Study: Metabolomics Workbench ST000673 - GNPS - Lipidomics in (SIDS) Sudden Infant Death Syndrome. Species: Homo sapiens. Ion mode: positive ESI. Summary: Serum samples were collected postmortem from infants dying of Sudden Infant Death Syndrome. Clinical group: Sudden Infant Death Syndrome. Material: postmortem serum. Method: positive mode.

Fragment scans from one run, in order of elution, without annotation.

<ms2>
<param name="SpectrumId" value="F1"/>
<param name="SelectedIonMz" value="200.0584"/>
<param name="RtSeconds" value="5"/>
<moz>54.9870 71.9503 98.9729 139.9962 158.9904 159.0271</moz>
<int>7.0 2.8 100.0 17.1 15.2 9.3</int>
</ms2>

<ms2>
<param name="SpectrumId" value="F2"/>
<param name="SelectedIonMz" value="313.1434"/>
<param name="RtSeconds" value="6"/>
<moz>65.0417 91.0553 121.0302 149.0235 205.0853 212.0949 239.0697 271.9419 296.2062 313.1464</moz>
<int>2.8 72.7 3.1 100.0 27.9 3.4 4.4 7.3 2.4 61.5</int>
</ms2>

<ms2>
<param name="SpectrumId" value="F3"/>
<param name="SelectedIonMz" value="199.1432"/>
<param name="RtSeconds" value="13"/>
<moz>57.9374 98.9761 116.9479 140.0020 157.0964 157.9760 158.0122 180.9785 181.0302 199.1462</moz>
<int>6.7 100.0 7.5 35.0 13.6 47.8 46.8 18.5 9.1 48.5</int>
</ms2>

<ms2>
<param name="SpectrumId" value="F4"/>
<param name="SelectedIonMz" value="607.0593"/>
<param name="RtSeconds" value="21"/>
<moz>179.0404 285.0473 287.0456 338.0512 340.0462 393.0496 446.0514 448.0526 590.3401 590.3786</moz>
<int>43.2 44.3 38.3 87.2 100.0 53.6 76.0 52.0 45.0 54.5</int>
</ms2>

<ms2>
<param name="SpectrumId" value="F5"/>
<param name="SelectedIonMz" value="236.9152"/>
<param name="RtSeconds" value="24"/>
<moz>136.9398 138.9382 236.9165</moz>
<int>50.6 100.0 39.1</int>
</ms2>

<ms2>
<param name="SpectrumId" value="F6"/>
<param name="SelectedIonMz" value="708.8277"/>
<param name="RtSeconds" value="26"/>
<moz>136.9400 218.9435 234.9159 316.9189 332.8925 414.8970 512.8723 528.8461 610.8513 708.8299</moz>
<int>23.4 14.0 51.3 58.7 64.2 41.0 76.8 13.9 100.0 73.5</int>
</ms2>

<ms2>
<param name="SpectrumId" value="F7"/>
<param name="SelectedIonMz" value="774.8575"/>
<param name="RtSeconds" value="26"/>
<moz>300.9465 316.9189 398.9249 414.8969 480.9298 496.9009 578.8998 594.8774 676.8760 774.8521</moz>
<int>19.9 62.1 17.4 18.3 17.7 44.2 35.8 49.1 27.5 100.0</int>
</ms2>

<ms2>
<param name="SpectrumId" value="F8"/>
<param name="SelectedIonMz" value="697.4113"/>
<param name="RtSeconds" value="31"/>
<moz>311.1244 409.1646 425.1375 426.1407 427.1431 437.1941 453.1686 454.1762 455.1736 697.4106</moz>
<int>0.7 1.4 12.1 0.7 1.5 1.8 14.5 1.4 2.9 100.0</int>
</ms2>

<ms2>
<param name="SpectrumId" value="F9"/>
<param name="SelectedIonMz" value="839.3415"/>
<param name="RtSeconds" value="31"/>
<moz>425.1358 453.1664 839.3386</moz>
<int>36.4 100.0 12.7</int>
</ms2>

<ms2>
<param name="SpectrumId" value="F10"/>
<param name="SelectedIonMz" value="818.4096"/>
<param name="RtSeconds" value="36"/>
<moz>119.0853 135.0800 281.1385 387.1807 404.2070 415.2123 432.2388 818.4116</moz>
<int>10.8 2.7 5.5 23.4 13.5 100.0 49.9 26.2</int>
</ms2>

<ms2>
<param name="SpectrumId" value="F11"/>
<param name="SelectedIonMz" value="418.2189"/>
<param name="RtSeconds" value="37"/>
<moz>91.0564 119.0852 120.0888 121.0933 135.0798 201.1116 287.1866 400.2192 401.2185 418.2200</moz>
<int>4.5 39.3 35.5 11.8 6.1 8.0 7.2 6.1 84.3 100.0</int>
</ms2>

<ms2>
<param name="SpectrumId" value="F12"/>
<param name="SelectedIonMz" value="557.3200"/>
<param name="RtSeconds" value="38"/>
<moz>143.1175 143.1538 363.1219 372.2372 453.1548 495.1309 497.1461 497.2045 540.3711 557.3204</moz>
<int>34.3 100.0 3.5 2.8 2.3 2.0 3.6 6.4 2.1 27.6</int>
</ms2>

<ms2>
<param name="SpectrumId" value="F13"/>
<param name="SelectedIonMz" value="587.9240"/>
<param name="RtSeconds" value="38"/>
<moz>89.0616 133.0858 159.1351 174.1116 189.1469 191.1256 438.2037 571.4022 579.4067 587.9270</moz>
<int>8.0 8.1 6.3 8.0 6.9 7.7 6.8 17.4 8.5 100.0</int>
</ms2>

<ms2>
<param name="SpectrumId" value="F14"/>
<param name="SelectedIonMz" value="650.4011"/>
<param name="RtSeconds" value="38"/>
<moz>119.0854 219.1735 281.1364 415.2111 432.2334 437.1991 438.1890 453.1661 454.1801 650.4056</moz>
<int>7.4 58.3 3.0 20.6 5.2 3.3 3.1 5.2 4.0 100.0</int>
</ms2>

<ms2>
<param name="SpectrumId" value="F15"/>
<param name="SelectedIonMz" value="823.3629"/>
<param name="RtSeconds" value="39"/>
<moz>297.1653 409.1625 409.2538 437.1934 453.1668 823.3746</moz>
<int>2.7 15.0 7.6 100.0 6.5 24.0</int>
</ms2>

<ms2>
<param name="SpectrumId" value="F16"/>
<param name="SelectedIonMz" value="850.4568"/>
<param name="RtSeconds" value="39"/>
<moz>415.2103 416.2141 417.2169 418.2203 419.2211 433.2407 434.2475 435.2451 436.2525 850.4548</moz>
<int>33.3 61.1 93.6 67.7 29.2 37.5 44.5 37.9 17.0 100.0</int>
</ms2>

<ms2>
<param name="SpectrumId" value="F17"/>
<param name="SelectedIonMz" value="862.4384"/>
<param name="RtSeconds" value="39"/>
<moz>119.0867 133.0659 281.1358 297.1338 415.2124 431.2105 432.2409 448.2352 453.1612 862.4388</moz>
<int>10.4 5.2 7.1 18.6 100.0 20.5 53.3 19.8 3.8 18.0</int>
</ms2>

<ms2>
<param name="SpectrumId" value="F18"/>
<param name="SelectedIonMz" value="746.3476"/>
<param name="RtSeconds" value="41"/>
<moz>119.0850 135.0798 281.1380 415.2117 432.2379 746.3536</moz>
<int>14.2 3.9 6.1 100.0 43.8 5.0</int>
</ms2>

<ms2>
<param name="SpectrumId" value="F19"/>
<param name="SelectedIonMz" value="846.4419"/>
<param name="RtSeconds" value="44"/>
<moz>119.0858 135.0807 281.1390 295.1179 397.2017 415.2113 432.2380 846.4424</moz>
<int>13.9 4.8 11.9 3.1 3.6 100.0 40.6 15.7</int>
</ms2>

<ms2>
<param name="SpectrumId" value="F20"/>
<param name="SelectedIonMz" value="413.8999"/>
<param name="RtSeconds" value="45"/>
<moz>111.0454 119.0855 133.0653 135.0799 207.1029 261.1128 263.1272 280.1302 369.1876 397.2021</moz>
<int>6.2 92.3 13.7 16.5 6.8 18.4 94.9 7.8 6.0 100.0</int>
</ms2>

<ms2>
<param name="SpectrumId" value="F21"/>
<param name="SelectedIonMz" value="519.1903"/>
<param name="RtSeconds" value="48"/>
<moz>119.0850 303.1202 416.2117 437.1938 459.1755 484.3542 501.3805 502.2961 502.3531 519.1973</moz>
<int>4.5 2.3 9.4 100.0 23.2 3.5 4.0 5.2 2.6 19.3</int>
</ms2>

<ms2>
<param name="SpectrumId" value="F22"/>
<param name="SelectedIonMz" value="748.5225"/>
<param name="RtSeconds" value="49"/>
<moz>257.1740 457.2803 485.3166 513.3416 543.3525 627.3809 713.4464 731.4573 731.4959 748.5193</moz>
<int>2.9 3.9 3.0 4.6 2.9 2.8 31.9 6.3 2.5 100.0</int>
</ms2>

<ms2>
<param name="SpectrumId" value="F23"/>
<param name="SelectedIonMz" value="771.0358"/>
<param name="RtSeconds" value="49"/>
<moz>119.0865 283.1699 284.1757 339.2316 340.2363 416.2232 437.1865 453.1651 762.5156 771.0372</moz>
<int>2.5 13.5 6.5 54.6 43.8 4.1 5.3 2.6 4.4 100.0</int>
</ms2>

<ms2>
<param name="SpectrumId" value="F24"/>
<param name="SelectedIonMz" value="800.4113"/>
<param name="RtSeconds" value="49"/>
<moz>119.0853 135.0814 281.1381 313.1219 369.1825 386.2108 415.2121 432.2374 800.4142</moz>
<int>11.5 2.6 7.9 11.4 57.3 27.2 100.0 28.9 30.3</int>
</ms2>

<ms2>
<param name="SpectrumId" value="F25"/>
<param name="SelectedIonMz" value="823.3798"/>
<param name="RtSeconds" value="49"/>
<moz>408.1884 409.1706 409.2564 437.1952 438.1968 439.2040 453.1690 454.1758 455.1707 823.3789</moz>
<int>14.1 41.8 29.8 100.0 23.3 14.2 14.3 6.6 14.3 79.9</int>
</ms2>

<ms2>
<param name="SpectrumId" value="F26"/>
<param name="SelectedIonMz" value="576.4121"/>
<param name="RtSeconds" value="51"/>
<moz>171.1023 199.1338 257.1738 267.1941 285.2041 343.2488 371.2795 455.2981 541.3729 559.3845</moz>
<int>4.8 5.1 16.2 3.6 14.6 7.1 7.6 17.4 100.0 42.9</int>
</ms2>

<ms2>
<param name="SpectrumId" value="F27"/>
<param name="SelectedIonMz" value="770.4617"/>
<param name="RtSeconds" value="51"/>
<moz>251.1262 283.1694 339.2323 415.2117 770.4609</moz>
<int>2.5 23.7 100.0 7.2 95.2</int>
</ms2>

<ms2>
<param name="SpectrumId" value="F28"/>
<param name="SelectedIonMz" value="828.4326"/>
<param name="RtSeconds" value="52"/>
<moz>119.0858 247.1328 263.1270 397.1998 414.2242 415.2126 432.2362 437.1909 460.2733 828.4248</moz>
<int>16.9 2.9 18.6 89.1 100.0 25.2 10.8 2.1 3.5 23.4</int>
</ms2>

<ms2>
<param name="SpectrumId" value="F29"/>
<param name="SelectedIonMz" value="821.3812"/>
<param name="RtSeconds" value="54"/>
<moz>407.1813 423.1551 437.1934 453.1683 479.2435 821.3881</moz>
<int>96.4 2.5 100.0 9.6 4.8 35.5</int>
</ms2>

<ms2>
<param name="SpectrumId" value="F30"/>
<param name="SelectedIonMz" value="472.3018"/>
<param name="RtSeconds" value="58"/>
<moz>74.0977 88.0780 88.1141 171.0990 321.1701 401.3658 412.1040 419.3520 437.3509 455.2626</moz>
<int>8.3 19.0 48.9 13.2 7.7 8.6 9.9 9.6 9.6 100.0</int>
</ms2>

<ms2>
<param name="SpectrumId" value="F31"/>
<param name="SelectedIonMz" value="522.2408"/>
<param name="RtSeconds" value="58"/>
<moz>105.0708 119.0482 260.9928 265.1052 337.0269 393.0882 449.1490 505.2220 513.8745 522.2417</moz>
<int>8.9 4.5 6.3 5.8 10.1 37.0 100.0 55.7 4.8 42.0</int>
</ms2>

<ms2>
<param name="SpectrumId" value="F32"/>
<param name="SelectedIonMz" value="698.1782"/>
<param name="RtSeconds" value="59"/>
<moz>498.1432 521.1388 550.1819 594.1658 638.1563 656.1724 698.1755</moz>
<int>2.2 10.0 2.5 18.1 100.0 8.8 66.2</int>
</ms2>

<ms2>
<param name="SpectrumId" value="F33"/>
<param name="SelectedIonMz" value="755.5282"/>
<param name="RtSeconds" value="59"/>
<moz>133.0887 159.1412 365.1331 443.1048 457.1546 479.3540 746.9651 746.9982 748.5051 755.5239</moz>
<int>1.9 2.0 3.1 1.5 1.9 1.6 2.0 3.0 2.0 100.0</int>
</ms2>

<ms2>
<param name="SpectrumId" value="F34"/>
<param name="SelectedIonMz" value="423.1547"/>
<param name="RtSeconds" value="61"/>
<moz>79.0575 85.0303 95.0851 145.0940 145.1067 350.1017 388.2856 405.3424 406.1614 423.1575</moz>
<int>1.0 1.4 0.7 0.8 1.3 1.3 0.9 0.9 7.0 100.0</int>
</ms2>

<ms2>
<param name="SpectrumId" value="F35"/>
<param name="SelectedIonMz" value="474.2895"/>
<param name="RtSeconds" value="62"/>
<moz>119.0854 161.1324 171.1008 229.1442 257.1744 261.1122 263.1269 343.2509 439.2464 457.2781</moz>
<int>11.7 3.5 3.7 2.2 8.9 6.6 5.6 2.2 14.0 100.0</int>
</ms2>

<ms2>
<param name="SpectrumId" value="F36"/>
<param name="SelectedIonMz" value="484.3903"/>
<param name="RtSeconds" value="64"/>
<moz>88.1126 327.2012 389.3403 403.3581 413.3411 421.3663 431.3510 449.3630 467.3687 484.3857</moz>
<int>30.9 19.2 6.9 25.8 23.2 17.0 52.3 48.0 86.6 100.0</int>
</ms2>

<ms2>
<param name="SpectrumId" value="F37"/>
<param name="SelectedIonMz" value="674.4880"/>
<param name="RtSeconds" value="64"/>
<moz>133.0856 159.1359 189.1402 557.1535 614.1804 616.1746 657.3055 665.9765 666.4951 674.4904</moz>
<int>2.3 2.3 2.9 2.5 90.5 16.8 3.5 4.2 4.4 100.0</int>
</ms2>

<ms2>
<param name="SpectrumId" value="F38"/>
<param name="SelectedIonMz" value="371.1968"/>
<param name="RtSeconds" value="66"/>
<moz>59.0628 129.0551 142.0751 145.1015 151.0794 157.0971 185.1328 268.2607 354.2700 371.1963</moz>
<int>100.0 3.6 5.7 7.5 4.3 10.1 11.2 10.1 5.0 81.8</int>
</ms2>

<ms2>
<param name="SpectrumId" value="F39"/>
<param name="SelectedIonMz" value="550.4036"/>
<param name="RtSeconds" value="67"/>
<moz>119.0496 119.0857 272.2642 399.1841 515.3727 533.2531 533.3926 541.8897 542.3898 550.4082</moz>
<int>5.2 9.1 5.5 13.9 7.6 20.4 6.9 21.7 4.9 100.0</int>
</ms2>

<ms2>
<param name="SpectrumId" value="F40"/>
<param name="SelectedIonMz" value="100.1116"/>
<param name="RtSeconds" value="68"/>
<moz>53.0429 55.0574 56.0495 58.0708 59.0683 83.0868 100.1138</moz>
<int>7.1 100.0 2.0 3.1 4.6 78.5 87.1</int>
</ms2>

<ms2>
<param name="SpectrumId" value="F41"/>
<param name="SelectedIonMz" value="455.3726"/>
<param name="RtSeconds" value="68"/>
<moz>59.0623 119.0839 135.0795 395.3562 401.3391 419.3531 420.3616 437.3043 446.8355 447.3314</moz>
<int>100.0 12.4 6.3 6.7 15.7 9.0 5.5 5.6 26.5 10.0</int>
</ms2>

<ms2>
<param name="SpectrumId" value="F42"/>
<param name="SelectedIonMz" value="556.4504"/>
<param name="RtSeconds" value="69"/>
<moz>371.2257 375.3637 379.2852 391.3605 485.4103 496.1587 503.4085 521.4179 539.4301 556.4449</moz>
<int>12.6 4.4 5.3 9.5 4.8 4.7 30.5 100.0 45.2 51.8</int>
</ms2>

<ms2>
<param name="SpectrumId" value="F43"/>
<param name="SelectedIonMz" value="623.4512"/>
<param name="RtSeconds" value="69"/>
<moz>59.0536 147.1016 159.1383 511.3003 528.3710 588.4050 588.4265 614.9296 614.9476 623.4507</moz>
<int>2.4 2.0 3.1 3.7 2.0 3.3 2.4 2.8 5.1 100.0</int>
</ms2>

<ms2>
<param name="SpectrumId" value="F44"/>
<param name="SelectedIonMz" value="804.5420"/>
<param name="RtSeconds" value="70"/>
<moz>257.1757 343.2476 427.2681 513.3459 599.4237 683.4357 769.5103 787.5197 804.5453</moz>
<int>4.3 3.9 5.4 15.8 1.3 11.4 57.0 15.2 100.0</int>
</ms2>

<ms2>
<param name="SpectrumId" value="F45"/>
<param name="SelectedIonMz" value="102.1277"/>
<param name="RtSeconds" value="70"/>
<moz>58.0689 60.0475 60.0839 72.0830 74.0980 102.1295</moz>
<int>8.2 60.4 15.1 2.3 6.8 100.0</int>
</ms2>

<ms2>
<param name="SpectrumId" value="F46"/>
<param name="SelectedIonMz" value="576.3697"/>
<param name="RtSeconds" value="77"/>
<moz>435.2502 455.1829 476.3163 479.1919 479.3956 496.4206 516.2397 559.4027 559.4556 576.3759</moz>
<int>4.9 20.2 3.8 5.2 15.8 22.3 15.0 3.8 5.1 100.0</int>
</ms2>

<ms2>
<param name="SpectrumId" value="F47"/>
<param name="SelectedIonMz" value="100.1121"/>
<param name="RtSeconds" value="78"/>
<moz>53.0421 55.0574 59.0650 83.0874 100.1141</moz>
<int>4.3 100.0 3.0 73.9 66.0</int>
</ms2>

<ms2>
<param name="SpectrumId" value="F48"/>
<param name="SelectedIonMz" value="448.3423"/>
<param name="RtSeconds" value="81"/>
<moz>85.0298 223.0513 271.2069 279.1128 319.0485 335.1764 375.1111 431.1737 448.3419</moz>
<int>2.5 5.4 2.3 3.7 4.2 3.6 13.0 76.6 100.0</int>
</ms2>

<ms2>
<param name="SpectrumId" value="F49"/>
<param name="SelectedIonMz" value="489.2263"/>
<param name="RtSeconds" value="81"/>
<moz>59.0634 119.0865 120.0876 135.0858 258.1815 415.2100 416.2052 471.3435 472.2982 489.2263</moz>
<int>22.1 6.5 4.8 4.8 4.5 5.2 7.3 6.4 65.7 100.0</int>
</ms2>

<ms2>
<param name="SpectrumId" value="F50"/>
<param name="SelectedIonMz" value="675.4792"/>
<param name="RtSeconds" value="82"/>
<moz>59.0623 557.1724 614.1843 615.1863 615.2120 616.1595 616.1826 617.1770 658.3925 675.4760</moz>
<int>4.4 2.5 1.3 18.0 3.2 2.8 6.3 17.2 6.8 100.0</int>
</ms2>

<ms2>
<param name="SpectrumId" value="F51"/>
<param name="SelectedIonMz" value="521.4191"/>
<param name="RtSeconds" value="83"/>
<moz>86.0977 104.1081 105.1109 125.0005 184.0736 185.0765 338.2779 444.2562 503.3339 519.6810</moz>
<int>3.1 21.5 5.6 5.3 100.0 28.5 3.8 2.7 52.8 2.7</int>
</ms2>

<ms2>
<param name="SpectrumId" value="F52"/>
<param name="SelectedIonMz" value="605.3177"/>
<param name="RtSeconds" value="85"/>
<moz>59.0631 317.1780 507.3177 523.2645 545.2983 545.3852 564.1710 587.3643 588.4127 605.3192</moz>
<int>5.5 21.0 2.8 2.4 3.1 6.0 2.2 2.8 3.1 100.0</int>
</ms2>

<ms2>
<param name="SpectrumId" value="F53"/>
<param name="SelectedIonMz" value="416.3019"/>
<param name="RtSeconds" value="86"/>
<moz>119.0853 157.0981 171.1104 211.1701 257.1763 375.1587 381.2590 399.2053 399.2718 416.3017</moz>
<int>4.8 3.8 17.1 2.6 5.0 6.1 7.5 4.0 100.0 27.4</int>
</ms2>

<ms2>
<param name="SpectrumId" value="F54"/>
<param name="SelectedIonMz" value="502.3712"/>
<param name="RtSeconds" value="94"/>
<moz>88.1131 119.0857 189.1638 285.2056 313.2758 359.2057 405.3516 405.3660 443.2785 485.3062</moz>
<int>4.3 4.0 3.0 3.6 3.3 2.7 2.9 3.3 20.0 100.0</int>
</ms2>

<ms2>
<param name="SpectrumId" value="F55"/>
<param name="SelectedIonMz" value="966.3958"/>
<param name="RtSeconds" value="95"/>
<moz>459.2433 496.3398 518.3223 519.3260 520.3231 521.1388 594.1662 638.1583 656.1717 966.3953</moz>
<int>1.4 1.9 19.8 5.5 2.6 2.6 6.1 55.4 3.9 100.0</int>
</ms2>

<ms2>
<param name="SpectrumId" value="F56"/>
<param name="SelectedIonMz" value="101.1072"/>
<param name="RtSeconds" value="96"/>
<moz>55.0565 56.0616 59.0638 60.0476 60.0848 84.0908 101.1097</moz>
<int>5.5 7.8 42.7 7.4 1.0 10.8 100.0</int>
</ms2>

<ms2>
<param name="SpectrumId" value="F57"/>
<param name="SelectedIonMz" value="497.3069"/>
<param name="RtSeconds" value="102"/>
<moz>86.0975 104.1072 105.1104 124.9986 166.0632 184.0732 185.0759 314.2762 420.2569 479.3328</moz>
<int>3.7 19.5 5.6 7.3 2.4 100.0 32.3 6.3 2.9 56.3</int>
</ms2>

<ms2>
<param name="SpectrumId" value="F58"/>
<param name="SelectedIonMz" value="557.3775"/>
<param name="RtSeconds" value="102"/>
<moz>133.0843 219.1773 371.2328 372.2309 499.3508 504.4154 522.4263 539.4382 540.4266 557.3739</moz>
<int>7.2 4.5 12.4 13.3 3.7 8.9 20.1 5.3 29.5 100.0</int>
</ms2>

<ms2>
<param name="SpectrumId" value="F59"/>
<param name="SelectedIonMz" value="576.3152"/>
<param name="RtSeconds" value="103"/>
<moz>100.1113 183.0417 229.0008 435.1747 459.2522 477.2155 518.3207 559.2985 559.3859 576.3152</moz>
<int>8.9 11.6 24.1 42.9 35.4 67.7 100.0 29.0 10.4 82.3</int>
</ms2>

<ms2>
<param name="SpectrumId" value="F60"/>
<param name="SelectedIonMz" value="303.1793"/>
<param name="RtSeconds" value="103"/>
<moz>121.0148 169.0547 203.0900 254.2112 254.2256 267.2127 268.2288 285.1649 286.2414 303.1784</moz>
<int>25.7 13.2 24.1 21.5 51.9 11.0 11.1 17.1 82.8 100.0</int>
</ms2>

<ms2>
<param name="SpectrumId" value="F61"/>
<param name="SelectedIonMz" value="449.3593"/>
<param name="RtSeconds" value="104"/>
<moz>319.1914 329.2172 389.2617 389.3392 390.2667 403.3524 413.3332 431.3453 432.2096 432.2213</moz>
<int>13.1 22.2 37.1 9.7 100.0 7.4 12.5 16.7 8.5 6.8</int>
</ms2>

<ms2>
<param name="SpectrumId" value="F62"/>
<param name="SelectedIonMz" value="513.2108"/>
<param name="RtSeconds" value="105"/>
<moz>187.0145 250.9843 327.1935 328.2052 393.1810 442.3767 457.1509 478.3916 496.4055 513.2131</moz>
<int>2.1 13.2 2.3 3.1 2.8 2.2 100.0 4.3 9.4 56.8</int>
</ms2>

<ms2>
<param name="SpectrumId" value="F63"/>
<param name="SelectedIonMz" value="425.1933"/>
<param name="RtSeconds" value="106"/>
<moz>89.0607 133.0846 134.0889 178.1193 239.1487 240.1517 305.2145 408.2601 408.3412 425.1983</moz>
<int>20.9 22.9 10.7 6.9 85.9 67.1 11.9 6.3 85.2 100.0</int>
</ms2>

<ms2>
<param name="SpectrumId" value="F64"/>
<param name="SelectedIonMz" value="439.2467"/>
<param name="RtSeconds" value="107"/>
<moz>135.0816 207.1005 263.1282 305.1721 319.1940 320.1950 379.2163 439.2440</moz>
<int>3.7 2.5 4.2 3.0 100.0 3.7 18.7 59.3</int>
</ms2>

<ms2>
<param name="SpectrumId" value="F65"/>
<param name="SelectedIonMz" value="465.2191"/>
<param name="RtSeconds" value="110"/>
<moz>197.0709 220.1243 223.1479 235.1477 237.1624 281.1084 313.1364 331.1458 430.3408 465.2226</moz>
<int>9.6 30.2 8.7 100.0 28.5 10.7 6.8 44.4 7.2 31.1</int>
</ms2>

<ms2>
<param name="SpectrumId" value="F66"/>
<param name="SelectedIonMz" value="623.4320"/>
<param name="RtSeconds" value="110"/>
<moz>184.0721 185.0775 319.1927 341.1825 342.1849 343.1945 522.3529 524.3718 561.3157 621.4393</moz>
<int>3.1 3.3 3.3 3.0 5.3 100.0 13.1 3.1 3.8 2.9</int>
</ms2>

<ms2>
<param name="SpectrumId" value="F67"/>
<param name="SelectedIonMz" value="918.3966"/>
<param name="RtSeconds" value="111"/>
<moz>498.1542 521.1422 594.1704 638.1570 656.1664 918.3996</moz>
<int>2.0 4.0 9.3 70.9 4.7 100.0</int>
</ms2>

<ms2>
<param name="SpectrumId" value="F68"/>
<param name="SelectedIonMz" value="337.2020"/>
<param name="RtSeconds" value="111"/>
<moz>89.0623 151.0965 152.0995 156.9790 170.9974 239.0477 279.0899 319.1927 320.2896 335.1476</moz>
<int>24.1 77.3 35.9 14.2 26.1 12.7 13.3 100.0 49.7 13.6</int>
</ms2>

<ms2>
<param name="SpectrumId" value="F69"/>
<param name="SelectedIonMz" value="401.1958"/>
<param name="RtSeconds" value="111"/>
<moz>85.0277 88.1142 281.1830 296.9802 319.1932 341.1841 341.2678 342.2770 384.3078 401.1980</moz>
<int>1.4 1.8 1.0 0.8 16.8 10.2 1.1 3.2 1.1 100.0</int>
</ms2>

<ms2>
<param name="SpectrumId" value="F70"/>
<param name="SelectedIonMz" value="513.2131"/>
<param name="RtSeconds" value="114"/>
<moz>457.1516 513.2136</moz>
<int>100.0 38.7</int>
</ms2>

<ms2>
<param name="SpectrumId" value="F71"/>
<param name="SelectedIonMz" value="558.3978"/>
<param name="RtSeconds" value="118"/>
<moz>207.1724 225.1876 281.2462 317.2636 417.3007 487.4106 505.4236 523.4344 541.4435 558.3970</moz>
<int>6.7 8.8 10.1 7.1 18.3 9.6 58.3 53.4 25.4 100.0</int>
</ms2>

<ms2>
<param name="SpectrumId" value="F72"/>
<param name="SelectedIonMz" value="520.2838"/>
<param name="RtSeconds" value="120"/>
<moz>171.1163 184.0720 227.0475 257.0578 283.1071 313.1196 369.1814 447.1918 503.2540 520.2828</moz>
<int>2.6 3.6 3.0 2.8 4.2 21.7 4.7 41.6 100.0 17.2</int>
</ms2>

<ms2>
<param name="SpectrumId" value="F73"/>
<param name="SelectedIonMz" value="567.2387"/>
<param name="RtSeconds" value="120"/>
<moz>59.0637 496.4096 507.3530 507.3664 523.1947 526.2471 531.4465 532.4437 550.4346 567.2368</moz>
<int>11.2 2.9 4.4 2.2 6.7 12.6 3.0 11.1 4.6 100.0</int>
</ms2>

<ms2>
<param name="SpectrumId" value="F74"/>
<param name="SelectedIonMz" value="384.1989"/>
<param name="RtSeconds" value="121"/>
<moz>121.0660 135.0792 136.0210 162.1021 163.1121 164.0184 233.1890 272.0724 367.2639 384.1973</moz>
<int>4.8 3.8 4.0 3.2 6.2 3.9 100.0 11.7 4.3 41.3</int>
</ms2>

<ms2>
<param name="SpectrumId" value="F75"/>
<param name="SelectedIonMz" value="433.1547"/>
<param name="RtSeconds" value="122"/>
<moz>147.1159 215.1425 223.0514 244.9973 271.2032 279.1142 321.0270 335.1756 377.0916 433.1532</moz>
<int>3.2 5.9 10.9 3.9 6.5 10.2 15.1 13.5 27.8 100.0</int>
</ms2>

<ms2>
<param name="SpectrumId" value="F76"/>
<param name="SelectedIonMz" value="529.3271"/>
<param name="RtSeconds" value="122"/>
<moz>104.1073 328.1947 329.2074 330.2214 445.1965 470.2728 492.3398 499.7885 512.1948 529.3278</moz>
<int>6.4 2.6 5.2 3.0 3.8 5.9 10.0 4.4 3.0 100.0</int>
</ms2>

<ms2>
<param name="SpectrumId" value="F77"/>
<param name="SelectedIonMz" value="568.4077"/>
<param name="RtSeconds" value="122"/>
<moz>104.1069 184.0719 492.3492 510.3553 533.2245 533.4374 551.2398 568.4086</moz>
<int>4.0 11.2 5.9 100.0 7.4 2.0 2.2 12.6</int>
</ms2>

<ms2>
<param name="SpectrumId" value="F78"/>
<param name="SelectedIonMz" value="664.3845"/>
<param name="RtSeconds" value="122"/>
<moz>105.0694 115.0883 295.1170 517.2166 527.2978 532.3311 535.2325 591.3036 647.3539 664.3806</moz>
<int>3.4 4.0 8.1 12.2 9.6 9.3 8.6 6.0 100.0 79.5</int>
</ms2>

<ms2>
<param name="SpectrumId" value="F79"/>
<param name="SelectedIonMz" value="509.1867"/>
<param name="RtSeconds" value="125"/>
<moz>223.0499 279.1158 321.0294 379.0941 397.0552 435.1625 436.1620 453.1209 492.2304 509.1853</moz>
<int>8.9 4.0 3.6 4.0 3.4 4.0 10.9 19.4 6.5 100.0</int>
</ms2>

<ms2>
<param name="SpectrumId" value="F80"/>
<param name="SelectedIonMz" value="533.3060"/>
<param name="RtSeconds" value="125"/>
<moz>104.1080 105.1111 119.0858 146.9817 161.0955 231.1731 328.2928 382.1822 473.2637 474.2666</moz>
<int>8.9 2.5 3.8 4.2 3.0 8.3 7.0 28.2 17.1 100.0</int>
</ms2>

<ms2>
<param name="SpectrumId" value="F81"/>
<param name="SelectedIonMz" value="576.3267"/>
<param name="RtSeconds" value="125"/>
<moz>88.1132 119.0855 133.0648 263.1266 307.1178 397.2009 411.1788 520.3319 531.2728 576.3251</moz>
<int>14.8 11.0 2.0 4.3 1.8 4.3 2.6 1.8 31.0 100.0</int>
</ms2>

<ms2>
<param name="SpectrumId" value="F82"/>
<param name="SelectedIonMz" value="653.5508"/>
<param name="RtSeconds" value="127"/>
<moz>59.0629 295.1954 296.1975 355.2178 356.2180 551.4391 552.4376 593.4636 612.4608 653.5471</moz>
<int>7.3 46.8 33.8 7.1 6.1 15.2 100.0 4.8 20.6 68.8</int>
</ms2>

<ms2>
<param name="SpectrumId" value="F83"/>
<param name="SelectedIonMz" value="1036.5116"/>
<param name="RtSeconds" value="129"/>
<moz>119.0855 397.2016 411.1802 506.3587 531.2738 548.2997 1036.5062</moz>
<int>3.6 5.4 3.5 8.9 100.0 44.5 37.7</int>
</ms2>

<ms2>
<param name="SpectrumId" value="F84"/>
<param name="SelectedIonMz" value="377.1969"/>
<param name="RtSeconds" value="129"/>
<moz>195.1217 295.1932 313.2061 317.1848 321.0286 336.2202 377.1986</moz>
<int>5.9 100.0 3.4 2.3 4.7 11.3 20.9</int>
</ms2>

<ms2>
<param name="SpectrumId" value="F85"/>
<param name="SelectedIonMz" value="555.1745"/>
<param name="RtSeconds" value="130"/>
<moz>404.1658 555.1747</moz>
<int>22.7 100.0</int>
</ms2>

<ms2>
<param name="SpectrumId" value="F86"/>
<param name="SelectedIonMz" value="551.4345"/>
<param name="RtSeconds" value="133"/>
<moz>119.0858 161.0956 231.1737 232.1787 295.1950 382.1848 383.1872 534.1970 534.2889 551.4333</moz>
<int>4.3 4.4 9.6 8.7 49.1 22.1 68.8 100.0 16.0 34.0</int>
</ms2>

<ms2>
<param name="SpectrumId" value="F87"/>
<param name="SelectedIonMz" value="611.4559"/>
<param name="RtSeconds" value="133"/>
<moz>279.2312 295.1952 313.2051 355.2172 404.3595 551.4366 558.4631 576.4685 594.4836 611.4494</moz>
<int>2.5 100.0 3.9 10.9 2.8 99.7 6.4 19.0 20.0 38.6</int>
</ms2>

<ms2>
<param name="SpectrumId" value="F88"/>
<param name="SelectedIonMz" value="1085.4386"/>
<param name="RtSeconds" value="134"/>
<moz>536.1857 553.2543 555.1725 555.2657 634.4347 1025.4320 1041.5625 1085.4248</moz>
<int>3.4 100.0 46.6 8.6 9.2 9.4 4.7 59.9</int>
</ms2>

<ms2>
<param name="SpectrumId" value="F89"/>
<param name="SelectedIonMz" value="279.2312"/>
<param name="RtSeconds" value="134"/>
<moz>98.9762 121.0239 149.0233 158.9969 159.0320 201.0466 205.0872 219.0163 219.0556 279.2303</moz>
<int>22.7 5.4 100.0 18.4 9.8 51.5 8.8 5.4 6.3 32.3</int>
</ms2>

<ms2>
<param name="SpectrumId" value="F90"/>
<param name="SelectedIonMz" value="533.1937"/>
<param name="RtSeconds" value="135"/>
<moz>119.0861 161.0961 175.1107 231.1744 237.1602 377.0919 382.1830 473.2620 474.2657 533.1918</moz>
<int>4.9 11.2 4.6 24.6 2.4 2.4 100.0 2.9 5.4 72.2</int>
</ms2>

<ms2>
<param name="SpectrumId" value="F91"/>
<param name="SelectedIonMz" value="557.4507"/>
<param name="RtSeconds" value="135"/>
<moz>133.0861 301.2109 371.2289 372.2327 404.1612 406.1662 437.2110 522.4304 540.4326 557.4440</moz>
<int>5.4 43.3 11.3 10.1 7.7 17.0 5.5 7.1 8.7 100.0</int>
</ms2>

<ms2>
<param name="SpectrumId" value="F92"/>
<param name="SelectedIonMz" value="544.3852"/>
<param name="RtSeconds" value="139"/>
<moz>119.0870 184.0719 231.2138 247.2037 257.1769 271.1950 441.2903 485.2679 491.4442 527.3545</moz>
<int>5.1 2.9 3.1 3.0 3.1 2.9 6.1 6.6 2.9 100.0</int>
</ms2>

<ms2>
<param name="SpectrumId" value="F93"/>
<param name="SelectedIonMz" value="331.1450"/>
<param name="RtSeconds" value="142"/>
<moz>91.0539 98.9873 149.0222 150.0261 205.1004 206.0873 220.1234 235.1497 314.1486 331.1452</moz>
<int>9.3 6.6 12.8 16.0 11.4 7.8 43.0 48.6 22.5 100.0</int>
</ms2>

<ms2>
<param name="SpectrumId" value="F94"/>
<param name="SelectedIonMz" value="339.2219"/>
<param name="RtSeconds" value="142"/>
<moz>114.9616 158.9967 170.9949 185.0111 199.0280 219.0225 256.1148 256.9622 283.1669 321.2090</moz>
<int>3.7 4.5 6.8 2.9 3.2 4.5 5.5 4.0 15.1 100.0</int>
</ms2>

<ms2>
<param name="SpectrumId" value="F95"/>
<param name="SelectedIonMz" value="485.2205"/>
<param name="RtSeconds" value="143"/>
<moz>223.0551 279.1148 297.1306 305.2339 321.2102 327.2256 365.2596 373.0952 429.1524 485.2178</moz>
<int>9.2 6.6 4.7 18.8 13.8 15.2 8.6 7.2 27.5 100.0</int>
</ms2>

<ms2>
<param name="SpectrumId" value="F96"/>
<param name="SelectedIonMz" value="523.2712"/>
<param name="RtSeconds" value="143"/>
<moz>59.0633 339.2365 403.2122 463.1414 463.2248 469.3977 487.4155 505.3484 505.4224 523.2710</moz>
<int>11.6 16.7 56.8 11.8 16.0 14.6 8.2 10.0 29.5 100.0</int>
</ms2>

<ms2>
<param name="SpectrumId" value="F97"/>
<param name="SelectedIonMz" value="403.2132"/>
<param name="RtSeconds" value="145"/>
<moz>321.2129 343.2015 361.1940 362.2356 403.2109</moz>
<int>66.3 12.4 1.4 11.1 100.0</int>
</ms2>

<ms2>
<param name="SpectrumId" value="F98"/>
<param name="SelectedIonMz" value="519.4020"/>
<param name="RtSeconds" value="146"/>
<moz>239.1636 303.2335 313.2798 407.1800 483.3888 484.3741 484.4007 501.3978 502.4191 519.4008</moz>
<int>5.6 3.8 3.9 3.8 2.2 3.4 2.8 4.1 2.1 100.0</int>
</ms2>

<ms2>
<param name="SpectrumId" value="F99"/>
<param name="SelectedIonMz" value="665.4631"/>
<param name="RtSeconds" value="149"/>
<moz>100.1131 323.2123 446.1564 447.1632 447.1795 544.2033 580.2812 581.2468 637.3215 665.4604</moz>
<int>11.8 3.0 6.2 6.6 13.8 7.3 3.0 11.6 5.3 100.0</int>
</ms2>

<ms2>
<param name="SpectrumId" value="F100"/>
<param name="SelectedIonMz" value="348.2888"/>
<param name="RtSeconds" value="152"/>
<moz>95.0871 98.9858 113.0567 176.9926 254.9971 313.2718 330.9933 331.0116 331.2904 348.2880</moz>
<int>1.8 6.5 4.0 2.6 3.7 17.7 5.1 10.2 15.2 100.0</int>
</ms2>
